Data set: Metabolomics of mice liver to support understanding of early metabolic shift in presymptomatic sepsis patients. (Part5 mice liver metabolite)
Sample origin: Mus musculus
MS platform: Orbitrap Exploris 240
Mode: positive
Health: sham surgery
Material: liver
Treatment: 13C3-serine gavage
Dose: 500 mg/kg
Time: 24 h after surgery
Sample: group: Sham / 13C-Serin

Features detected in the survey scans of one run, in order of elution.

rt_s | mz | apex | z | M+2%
556 | 788.316 | 5.4e5 | - | -
556 | 784.037 | 5.4e5 | - | -
556 | 323.200 | 4.9e5 | - | -
556 | 579.404 | 4.6e5 | - | -
556 | 886.540 | 4.6e5 | 1 | -
556 | 835.568 | 4.5e5 | - | -
556 | 784.148 | 4.5e5 | - | -
556 | 710.434 | 4.3e5 | - | -
556 | 675.604 | 3.8e5 | - | -
556 | 301.218 | 3.4e5 | - | -
556 | 385.293 | 3.2e5 | - | -
556 | 201.185 | 2.9e5 | - | -
556 | 712.130 | 2.9e5 | - | -
556 | 306.264 | 2.9e5 | - | -
556 | 838.738 | 2.6e5 | - | -
556 | 372.347 | 2.5e5 | - | -
556 | 81.070 | 2.3e5 | - | -
556 | 746.510 | 1.5e6 | - | -
556 | 746.615 | 1.4e6 | 1 | -
556 | 788.149 | 1.2e6 | - | -
556 | 487.231 | 1.1e6 | - | -
556 | 465.249 | 1.1e6 | - | -
556 | 746.721 | 8.4e5 | - | -
556 | 945.376 | 7.8e5 | - | -
556 | 886.228 | 7.6e5 | - | -
556 | 834.392 | 7.5e5 | - | -
556 | 746.877 | 7.3e5 | - | -
556 | 747.771 | 7.1e5 | - | -
556 | 747.719 | 6.6e5 | - | -
556 | 788.204 | 6.0e5 | - | -
556 | 710.384 | 5.9e5 | - | -
556 | 709.135 | 5.7e5 | - | -
556 | 747.668 | 5.2e5 | - | -
556 | 789.259 | 4.9e5 | - | -
556 | 95.086 | 4.6e5 | - | -
556 | 837.504 | 4.5e5 | - | -
556 | 109.101 | 4.0e5 | - | -
556 | 503.205 | 3.9e5 | - | -
556 | 711.881 | 3.8e5 | - | -
556 | 784.030 | 3.8e5 | - | -
556 | 886.165 | 3.4e5 | - | -
556 | 945.441 | 3.3e5 | - | -
556 | 415.210 | 3.0e5 | - | -
556 | 833.980 | 2.4e5 | - | -
556 | 887.732 | 2.0e5 | - | -
557 | 886.416 | 7.2e5 | - | -
557 | 710.333 | 4.4e5 | - | -
557 | 675.652 | 3.7e5 | - | -
557 | 310.238 | 3.5e5 | - | -
557 | 945.244 | 3.0e5 | 3 | -
557 | 637.468 | 2.1e5 | - | -
558 | 268.227 | 1.0e6 | - | -
558 | 191.179 | 7.6e5 | - | -
558 | 233.190 | 3.8e5 | - | -
558 | 787.702 | 3.6e5 | - | -
558 | 788.371 | 2.9e5 | - | -
559 | 373.306 | 6.2e5 | - | -
560 | 789.091 | 3.5e5 | - | -
561 | 387.274 | 6.0e5 | 1 | -
561 | 429.319 | 5.6e5 | - | -
561 | 531.258 | 4.6e5 | - | -
563 | 542.324 | 5.3e5 | - | -
563 | 247.227 | 5.2e5 | - | -
564 | 397.271 | 1.1e6 | - | -
564 | 377.346 | 5.2e5 | - | -
565 | 548.346 | 1.6e6 | 1 | -
565 | 405.285 | 7.4e5 | 1 | 21
565 | 739.606 | 2.5e5 | - | -
565 | 267.268 | 2.4e5 | - | -
565 | 473.345 | 2.4e5 | - | -
565 | 740.612 | 2.1e5 | - | -
565 | 422.311 | 1.8e6 | 1 | -
565 | 390.358 | 3.9e5 | - | -
565 | 271.190 | 3.8e5 | - | -
565 | 288.217 | 2.7e5 | - | -
565 | 293.172 | 2.5e5 | - | -
565 | 402.339 | 2.1e5 | - | -
565 | 741.459 | 1.6e5 | - | -
566 | 719.446 | 3.2e5 | 2 | -
566 | 344.226 | 3.1e5 | - | -
566 | 413.251 | 1.7e5 | - | -
567 | 697.433 | 4.7e5 | 2 | -
567 | 398.275 | 3.0e5 | - | -
567 | 615.455 | 2.3e5 | 2 | -
567 | 371.327 | 1.2e6 | 1 | -
567 | 518.324 | 7.9e5 | 1 | 14
567 | 393.309 | 2.4e5 | - | -
567 | 364.227 | 2.3e5 | - | -
568 | 675.419 | 8.4e5 | 2 | -
569 | 592.373 | 1.5e6 | 1 | -
569 | 653.406 | 8.7e5 | 2 | -
570 | 631.393 | 1.3e6 | 2 | -
570 | 115.039 | 1.7e5 | - | -
571 | 609.380 | 1.6e6 | 2 | -
571 | 601.440 | 1.9e5 | - | -
571 | 258.243 | 9.2e5 | 1 | -
571 | 616.461 | 2.4e5 | - | -
571 | 660.490 | 1.7e5 | - | -
572 | 556.442 | 1.5e6 | 1 | -
572 | 636.399 | 1.2e6 | 1 | -
572 | 572.437 | 2.5e5 | - | -
572 | 280.225 | 2.5e5 | - | -
573 | 107.070 | 1.1e6 | - | -
573 | 425.215 | 9.8e5 | 1 | -
573 | 329.159 | 8.7e5 | 1 | -
573 | 528.411 | 3.5e5 | - | -
573 | 269.209 | 3.0e5 | - | -
573 | 264.253 | 2.3e5 | - | -
573 | 299.258 | 1.6e5 | - | -
573 | 361.222 | 1.8e5 | - | -
574 | 484.385 | 3.6e5 | - | -
574 | 579.427 | 1.9e5 | - | -
574 | 456.291 | 1.5e5 | - | -
575 | 291.253 | 1.1e6 | 1 | -
575 | 680.425 | 8.5e5 | 1 | -
575 | 600.468 | 6.4e5 | 1 | -
575 | 396.332 | 5.2e5 | - | -
575 | 308.280 | 4.8e5 | - | -
575 | 440.358 | 4.7e5 | - | -
575 | 352.306 | 4.3e5 | - | -
575 | 335.279 | 4.1e5 | - | -
575 | 494.324 | 3.6e5 | - | -
575 | 284.331 | 6.2e5 | 1 | -
576 | 477.301 | 1.6e6 | 2 | -
576 | 936.569 | 4.9e5 | 1 | -
576 | 644.494 | 2.4e5 | - | -
576 | 433.776 | 2.3e5 | - | -
577 | 285.206 | 1.5e6 | 1 | -
577 | 330.337 | 5.8e5 | - | -
577 | 724.451 | 4.8e5 | 1 | -
577 | 455.288 | 9.8e5 | 2 | -
577 | 892.542 | 7.9e5 | 1 | 18
577 | 341.172 | 2.3e5 | - | -
577 | 320.243 | 2.2e5 | - | -
577 | 250.178 | 2.1e5 | - | -
578 | 848.515 | 1.0e6 | 1 | 15
578 | 433.274 | 4.0e5 | - | -
578 | 768.477 | 1.9e5 | - | -
578 | 241.216 | 1.8e5 | - | -
579 | 593.442 | 2.5e5 | - | -
579 | 452.280 | 1.8e5 | - | -
579 | 298.347 | 1.7e5 | - | -
579 | 804.489 | 1.5e6 | 1 | 13
579 | 422.311 | 1.1e6 | 1 | -
579 | 405.285 | 8.7e5 | 1 | -
579 | 387.274 | 2.0e5 | - | -
580 | 760.463 | 1.4e6 | 1 | 15
580 | 375.290 | 4.6e5 | 2 | -
580 | 199.133 | 1.8e5 | - | -
581 | 217.143 | 1.6e6 | 1 | -
581 | 203.128 | 1.4e6 | 1 | -
581 | 185.117 | 9.4e5 | - | -
581 | 318.264 | 6.9e5 | - | -
581 | 397.304 | 3.0e5 | 2 | -
581 | 496.306 | 2.4e5 | - | -
581 | 121.101 | 1.6e5 | - | -
581 | 716.437 | 1.3e6 | 1 | 15
581 | 231.159 | 7.7e5 | - | -
581 | 227.164 | 2.1e5 | - | -
581 | 139.112 | 1.9e5 | - | -
582 | 672.411 | 1.1e6 | 1 | 12
582 | 74.096 | 9.6e5 | - | -
583 | 557.413 | 1.8e5 | - | -
583 | 628.385 | 8.0e5 | 1 | -
584 | 584.358 | 5.3e5 | 1 | -
584 | 325.178 | 2.2e5 | - | -
584 | 177.112 | 2.1e5 | - | -
584 | 444.362 | 4.7e5 | 1 | -
584 | 372.347 | 3.9e5 | - | -
584 | 540.332 | 3.8e5 | 1 | -
584 | 394.329 | 2.5e5 | - | -
587 | 343.295 | 2.0e5 | - | -
587 | 267.194 | 1.7e5 | - | -
588 | 571.429 | 2.5e5 | 2 | -
588 | 406.121 | 2.3e5 | - | -
588 | 209.190 | 1.7e5 | - | -
589 | 227.201 | 2.9e5 | - | -
591 | 485.811 | 1.0e6 | - | -
591 | 503.822 | 4.5e5 | - | -
591 | 507.793 | 2.0e5 | - | -
592 | 214.217 | 2.6e5 | - | -
592 | 383.141 | 2.4e5 | - | -
594 | 343.332 | 7.2e5 | 1 | -
595 | 289.237 | 1.8e5 | - | -
595 | 253.216 | 1.7e5 | - | -
597 | 285.242 | 3.1e5 | - | -
597 | 412.378 | 2.3e5 | - | -
597 | 243.195 | 1.6e5 | - | -
598 | 329.211 | 1.8e5 | - | -
598 | 590.322 | 4.6e5 | 1 | -
598 | 570.422 | 1.6e5 | - | -
599 | 463.131 | 1.3e6 | 1 | 27
599 | 480.157 | 3.7e5 | 1 | -
599 | 371.101 | 3.5e5 | - | -
599 | 445.120 | 2.9e5 | - | -
599 | 297.083 | 2.7e5 | - | -
599 | 223.064 | 2.2e5 | - | -
599 | 526.395 | 1.5e5 | - | -
600 | 485.811 | 1.0e6 | - | -
600 | 503.822 | 6.8e5 | - | -
601 | 358.241 | 1.7e5 | - | -
602 | 566.322 | 9.1e5 | 1 | -
602 | 549.416 | 1.9e5 | 2 | -
602 | 687.244 | 2.7e5 | 1 | -
602 | 367.251 | 1.9e5 | - | -
602 | 400.342 | 1.7e5 | - | -
603 | 272.258 | 1.3e6 | 1 | -
603 | 353.230 | 3.2e5 | - | -
603 | 294.240 | 2.9e5 | - | -
606 | 87.077 | 2.7e5 | - | -
608 | 485.811 | 7.9e5 | - | -
608 | 471.796 | 2.3e5 | - | -
608 | 360.362 | 1.7e5 | - | -
608 | 507.793 | 1.6e5 | - | -
609 | 228.232 | 9.4e5 | 1 | -
609 | 250.214 | 1.7e5 | - | -
611 | 313.274 | 4.6e5 | 1 | -
612 | 299.258 | 7.4e5 | 1 | -
614 | 503.822 | 3.4e5 | - | -
614 | 320.316 | 1.8e5 | - | -
615 | 261.242 | 5.9e5 | 1 | -
616 | 568.340 | 9.8e5 | 1 | 8
617 | 363.172 | 7.3e5 | 1 | -
617 | 385.154 | 4.7e5 | - | -
617 | 394.214 | 2.2e5 | - | -
617 | 194.115 | 5.1e5 | - | -
617 | 283.263 | 4.3e5 | - | -
617 | 305.269 | 1.6e5 | - | -
617 | 311.295 | 1.6e5 | - | -
617 | 527.403 | 1.6e5 | - | -
618 | 326.269 | 2.8e5 | - | -
619 | 325.235 | 1.7e5 | - | -
621 | 544.340 | 9.5e5 | 1 | -
621 | 370.295 | 4.1e5 | 1 | -
622 | 414.321 | 2.1e5 | - | -
624 | 570.356 | 4.0e5 | 1 | -
627 | 364.342 | 5.0e5 | 1 | -
627 | 471.236 | 4.0e5 | 1 | -
627 | 444.299 | 2.9e5 | - | -
627 | 449.254 | 2.6e5 | - | -
627 | 487.210 | 1.8e5 | - | -
627 | 485.811 | 7.8e5 | - | -
627 | 503.822 | 4.5e5 | - | -
627 | 471.796 | 2.4e5 | - | -
627 | 470.812 | 1.8e5 | - | -
628 | 371.101 | 3.9e5 | 1 | 22
628 | 505.390 | 1.7e5 | 2 | -
630 | 732.547 | 2.2e5 | 1 | -
631 | 228.232 | 4.1e5 | - | -
635 | 408.368 | 5.6e5 | 1 | -
635 | 600.468 | 5.5e5 | 1 | -
635 | 493.281 | 2.7e5 | - | -
635 | 483.816 | 1.7e6 | - | -
635 | 294.920 | 8.6e5 | - | -
635 | 488.325 | 7.9e5 | 1 | -
635 | 507.794 | 5.8e5 | - | -
635 | 521.773 | 5.1e5 | - | -
635 | 469.800 | 5.0e5 | - | -
635 | 481.818 | 4.2e5 | - | -
635 | 515.263 | 2.4e5 | - | -
636 | 379.238 | 4.5e5 | 1 | -
636 | 250.086 | 3.0e5 | - | -
636 | 362.211 | 2.1e5 | - | -
636 | 557.445 | 1.8e5 | - | -
637 | 546.355 | 5.4e5 | 1 | -
638 | 512.416 | 5.9e5 | 1 | -
638 | 303.253 | 1.1e6 | 1 | -
638 | 285.242 | 9.1e5 | 1 | -
638 | 172.133 | 8.6e5 | - | -
638 | 194.115 | 6.6e5 | - | -
638 | 87.079 | 6.2e5 | - | -
638 | 188.128 | 2.6e5 | - | -
638 | 173.117 | 2.4e5 | - | -
638 | 341.209 | 1.9e5 | - | -
640 | 469.393 | 1.7e5 | - | -
641 | 470.812 | 6.0e5 | - | -
641 | 727.451 | 2.1e5 | - | -
642 | 532.351 | 6.7e5 | 1 | -
642 | 452.395 | 7.0e5 | 1 | -
642 | 261.221 | 1.9e5 | - | -
644 | 688.521 | 3.3e5 | 1 | -
644 | 705.438 | 3.1e5 | 2 | -
644 | 401.338 | 1.8e5 | - | -
644 | 683.424 | 4.4e5 | 2 | -
645 | 644.494 | 4.2e5 | 1 | -
647 | 600.468 | 5.2e5 | - | -
647 | 661.411 | 5.2e5 | 2 | -
648 | 556.442 | 6.1e5 | - | -
648 | 368.425 | 3.2e5 | 1 | -
649 | 496.421 | 6.5e5 | 1 | -
649 | 576.378 | 2.8e5 | - | -
650 | 639.398 | 5.8e5 | 2 | -
651 | 617.385 | 6.8e5 | 2 | -
651 | 468.390 | 5.0e5 | 1 | -
652 | 336.326 | 3.3e5 | - | -
653 | 595.372 | 8.4e5 | 2 | -
653 | 424.363 | 3.2e5 | - | -
654 | 463.342 | 1.7e5 | - | -
654 | 573.359 | 9.2e5 | 2 | -
656 | 628.463 | 2.2e5 | - | -
656 | 441.330 | 1.7e5 | - | -
656 | 540.447 | 3.6e5 | 1 | -
656 | 620.404 | 2.0e5 | - | -
657 | 551.345 | 1.0e6 | 2 | -
658 | 399.358 | 5.2e5 | 1 | -
658 | 776.573 | 1.9e5 | 1 | -
658 | 485.811 | 1.3e6 | - | -
658 | 503.822 | 7.5e5 | - | -
658 | 471.796 | 4.3e5 | - | -
658 | 470.812 | 3.1e5 | - | -
658 | 507.794 | 2.0e5 | - | -
658 | 521.773 | 2.0e5 | - | -
660 | 529.332 | 7.9e5 | 2 | -
660 | 732.547 | 3.4e5 | 1 | -
661 | 507.319 | 6.1e5 | 2 | -
661 | 540.411 | 2.6e5 | 1 | -
662 | 253.214 | 7.2e5 | 1 | -
662 | 584.473 | 1.9e5 | - | -
662 | 237.221 | 1.8e5 | - | -
662 | 688.521 | 4.9e5 | 1 | -
662 | 255.232 | 3.9e5 | - | -
662 | 485.306 | 3.3e5 | 1 | -
663 | 644.494 | 6.3e5 | 1 | -
663 | 496.384 | 2.2e5 | - | -
663 | 952.579 | 2.1e5 | 1 | -
665 | 413.266 | 1.0e6 | - | -
665 | 600.468 | 8.8e5 | 1 | -
665 | 496.340 | 8.0e5 | 1 | -
665 | 908.551 | 3.0e5 | 1 | -
665 | 71.086 | 2.7e5 | - | -
665 | 672.490 | 1.7e5 | - | -
665 | 429.240 | 1.7e5 | - | -
667 | 556.442 | 9.8e5 | 1 | -
667 | 864.526 | 3.8e5 | 1 | -
667 | 358.368 | 1.6e5 | - | -
668 | 661.312 | 2.8e5 | - | -
668 | 414.270 | 2.8e5 | - | -
669 | 512.416 | 1.2e6 | 1 | -
669 | 312.362 | 1.7e5 | - | -
670 | 468.390 | 1.4e6 | 1 | -
670 | 683.294 | 6.3e5 | - | -
671 | 820.500 | 4.5e5 | 1 | -
671 | 654.332 | 1.7e6 | 1 | 8
671 | 424.363 | 1.3e6 | 1 | 6
671 | 292.285 | 3.4e5 | - | -
671 | 659.288 | 3.2e5 | - | -
671 | 584.437 | 2.8e5 | 1 | -
671 | 637.305 | 2.6e5 | 1 | -
671 | 297.241 | 1.8e5 | - | -
673 | 380.337 | 9.8e5 | 1 | -
673 | 363.311 | 6.4e5 | 1 | -
673 | 776.474 | 3.8e5 | 1 | -
673 | 319.284 | 9.8e5 | 1 | -
673 | 336.311 | 7.4e5 | 1 | -
674 | 699.267 | 3.1e5 | 1 | -
676 | 732.447 | 3.6e5 | 1 | -
677 | 269.248 | 3.6e5 | - | -
678 | 698.264 | 9.6e5 | - | -
678 | 688.421 | 3.2e5 | 1 | -
679 | 280.263 | 2.0e5 | - | -
680 | 644.395 | 2.6e5 | 1 | -
680 | 600.369 | 1.8e5 | - | -
681 | 349.237 | 1.7e5 | - | -
681 | 426.324 | 1.6e5 | - | -
685 | 660.308 | 8.4e5 | - | -
685 | 746.563 | 2.5e5 | 1 | -
686 | 702.536 | 4.4e5 | 1 | -
686 | 289.274 | 2.3e5 | - | -
687 | 678.338 | 4.9e5 | - | -
688 | 658.510 | 6.7e5 | 1 | -
690 | 553.408 | 4.8e5 | 1 | -
691 | 614.484 | 8.6e5 | 1 | -
692 | 570.458 | 8.6e5 | 1 | -
692 | 548.452 | 2.1e5 | 1 | -
694 | 526.431 | 8.9e5 | 1 | -
696 | 482.405 | 8.6e5 | - | -
696 | 522.355 | 4.4e5 | 1 | -
698 | 483.408 | 2.4e5 | - | -
699 | 438.379 | 5.8e5 | 1 | -
699 | 255.232 | 4.4e5 | - | -
699 | 371.363 | 2.8e5 | - | -
699 | 394.353 | 2.5e5 | - | -
699 | 272.258 | 2.0e5 | - | -
701 | 315.253 | 4.9e5 | 1 | -
702 | 746.563 | 2.7e5 | 1 | -
703 | 371.316 | 1.1e6 | 1 | -
703 | 340.358 | 2.1e5 | - | -
704 | 393.298 | 2.8e5 | - | -
704 | 703.540 | 1.6e5 | - | -
705 | 371.101 | 3.8e5 | 1 | -
706 | 554.176 | 5.7e5 | 1 | 37
706 | 427.378 | 2.4e5 | - | -
709 | 614.484 | 7.6e5 | 1 | -
710 | 369.384 | 2.5e5 | - | -
710 | 430.389 | 9.0e5 | 1 | -
712 | 730.531 | 1.6e5 | - | -
712 | 570.458 | 7.4e5 | 1 | -
714 | 526.431 | 8.4e5 | 1 | -
714 | 686.505 | 1.8e5 | - | -
715 | 377.229 | 2.3e5 | - | -
